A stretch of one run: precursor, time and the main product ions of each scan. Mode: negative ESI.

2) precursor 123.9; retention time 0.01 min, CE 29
INTENSE, over 33% | 61.7, 79.6
MODERATE, 8 to 33% | 123.9
FAINT, up to 8% | 78.8, 104.5

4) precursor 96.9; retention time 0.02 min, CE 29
INTENSE, over 33% | 96.7
FAINT, up to 8% | 52.7

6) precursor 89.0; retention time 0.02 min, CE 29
INTENSE, over 33% | 88.8
MODERATE, 8 to 33% | 87.9

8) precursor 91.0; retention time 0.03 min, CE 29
INTENSE, over 33% | 90.9
FAINT, up to 8% | 58.8, 89.2

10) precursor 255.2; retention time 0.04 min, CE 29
INTENSE, over 33% | 255.4
MODERATE, 8 to 33% | 192.9, 236.0, 236.9
FAINT, up to 8% | 150.0, 191.0, 210.9, 212.6, 227.1, 237.9, 242.0

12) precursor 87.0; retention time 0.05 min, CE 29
INTENSE, over 33% | 86.6

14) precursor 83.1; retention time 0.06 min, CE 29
INTENSE, over 33% | 82.8
FAINT, up to 8% | 82.0

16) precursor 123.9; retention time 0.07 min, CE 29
INTENSE, over 33% | 61.8, 79.6
MODERATE, 8 to 33% | 104.9, 123.9

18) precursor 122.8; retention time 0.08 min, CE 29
INTENSE, over 33% | 122.8
MODERATE, 8 to 33% | 103.9, 104.8
FAINT, up to 8% | 59.9, 78.0, 78.7, 90.9, 95.0

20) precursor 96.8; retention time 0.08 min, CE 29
INTENSE, over 33% | 96.7
FAINT, up to 8% | 52.7

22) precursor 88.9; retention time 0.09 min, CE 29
INTENSE, over 33% | 88.9
MODERATE, 8 to 33% | 87.8

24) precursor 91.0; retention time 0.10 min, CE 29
INTENSE, over 33% | 90.7
FAINT, up to 8% | 88.8

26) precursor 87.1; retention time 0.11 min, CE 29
INTENSE, over 33% | 86.8
FAINT, up to 8% | 86.0

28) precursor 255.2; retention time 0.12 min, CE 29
INTENSE, over 33% | 234.3, 237.1, 255.3
MODERATE, 8 to 33% | 98.7, 193.1, 241.2
FAINT, up to 8% | 88.4, 101.8, 157.0, 192.0, 195.2, 197.3, 226.8, 238.2, 239.1

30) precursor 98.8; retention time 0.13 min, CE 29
INTENSE, over 33% | 98.8
FAINT, up to 8% | 54.8

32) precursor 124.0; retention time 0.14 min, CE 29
INTENSE, over 33% | 61.7, 79.6
MODERATE, 8 to 33% | 123.9
FAINT, up to 8% | 105.0

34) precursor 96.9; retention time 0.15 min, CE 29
INTENSE, over 33% | 96.7
FAINT, up to 8% | 52.7

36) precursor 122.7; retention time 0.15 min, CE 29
INTENSE, over 33% | 122.8
MODERATE, 8 to 33% | 77.7, 104.8
FAINT, up to 8% | 62.0, 81.0, 94.9, 104.0

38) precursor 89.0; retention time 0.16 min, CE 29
INTENSE, over 33% | 88.7
FAINT, up to 8% | 59.9

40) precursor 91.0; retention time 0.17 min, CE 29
INTENSE, over 33% | 90.7
FAINT, up to 8% | 88.8

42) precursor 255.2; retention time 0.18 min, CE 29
INTENSE, over 33% | 255.2
MODERATE, 8 to 33% | 211.2, 237.0
FAINT, up to 8% | 100.8, 111.0, 161.7, 170.1, 191.9, 193.4, 194.8, 205.3, 212.9, 215.0, 223.2, 227.1, 233.9, 238.0, 239.1, 240.1, 241.1, 242.0

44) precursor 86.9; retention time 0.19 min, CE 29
INTENSE, over 33% | 86.7
MODERATE, 8 to 33% | 86.0

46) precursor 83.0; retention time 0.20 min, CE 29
INTENSE, over 33% | 82.7
FAINT, up to 8% | 81.8

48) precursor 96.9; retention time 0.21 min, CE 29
INTENSE, over 33% | 96.7
FAINT, up to 8% | 52.7

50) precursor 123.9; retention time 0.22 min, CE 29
INTENSE, over 33% | 61.8, 79.7
MODERATE, 8 to 33% | 78.7, 123.9
FAINT, up to 8% | 103.8, 104.9

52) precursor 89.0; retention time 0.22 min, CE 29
INTENSE, over 33% | 88.7
MODERATE, 8 to 33% | 87.9

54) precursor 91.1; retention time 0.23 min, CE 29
INTENSE, over 33% | 90.8
FAINT, up to 8% | 70.8, 88.8

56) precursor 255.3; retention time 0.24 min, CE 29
INTENSE, over 33% | 255.1
MODERATE, 8 to 33% | 211.1, 212.0, 236.3, 237.0, 238.1
FAINT, up to 8% | 148.3, 161.2, 171.0, 186.8, 193.2, 195.2, 204.7, 210.3, 212.8, 213.8, 227.1, 234.9, 239.1, 241.1, 242.0, 246.3

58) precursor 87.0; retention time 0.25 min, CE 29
INTENSE, over 33% | 86.7
FAINT, up to 8% | 85.7

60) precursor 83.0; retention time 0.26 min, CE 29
INTENSE, over 33% | 82.8
FAINT, up to 8% | 81.9

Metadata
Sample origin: Nicotiana tabacum
Sample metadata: material: leaf; strain: White Burley; method: LC-MS negative ion mode, Thermo LTQ
Title: M-CMV infected Nicotiana tabacum
